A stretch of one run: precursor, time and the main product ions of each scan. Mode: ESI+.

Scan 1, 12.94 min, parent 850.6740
# LARGE (above 30% of base peak)
850.671
# MEDIUM (10-30%)
119.090, 120.961, 129.052, 139.038, 177.112, 184.074, 248.018, 255.232, 258.117, 494.570, 590.504, 604.531, 793.511

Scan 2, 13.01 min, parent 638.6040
# LARGE (above 30% of base peak)
264.268, 282.279
# MEDIUM (10-30%)
101.073, 126.971, 152.153, 252.269, 265.272, 277.217, 283.259, 352.250, 508.538, 509.548, 602.594, 620.603

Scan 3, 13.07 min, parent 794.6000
# LARGE (above 30% of base peak)
184.075, 605.552, 606.563
# MEDIUM (10-30%)
87.096, 165.027, 185.079, 283.261, 336.264, 421.270, 494.571, 590.522, 607.557, 735.523, 794.608

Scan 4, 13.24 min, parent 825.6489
# LARGE (above 30% of base peak)
184.074, 565.541, 630.616, 810.678, 822.639, 825.643
# MEDIUM (10-30%)
185.075, 523.607, 631.625, 648.635, 649.626, 769.484, 810.796, 811.678

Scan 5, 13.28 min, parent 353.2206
# LARGE (above 30% of base peak)
148.088, 230.141
# MEDIUM (10-30%)
93.070, 111.121, 113.098, 124.087, 129.083, 147.094, 189.108, 190.105, 213.113, 231.123, 231.144, 296.153

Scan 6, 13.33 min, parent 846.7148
# LARGE (above 30% of base peak)
184.074
# MEDIUM (10-30%)
185.073, 204.089, 661.607
# SMALL (below 10%)
187.081, 219.278, 264.140, 282.291, 366.148, 408.351, 632.630, 644.638, 662.614, 787.564

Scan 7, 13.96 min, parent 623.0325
# LARGE (above 30% of base peak)
135.082, 143.897, 302.896, 308.300, 334.883, 387.942, 398.260, 436.920, 478.518, 479.845, 511.871, 525.060, 540.000, 623.033

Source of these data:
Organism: Homo sapiens sputum microbiota with fermented food microbes
MS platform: maXis
Material: cystic fibrosis sputum
Treatment: co-culture with fermented food FF13
Data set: CF Sputum vs. Food
MassIVE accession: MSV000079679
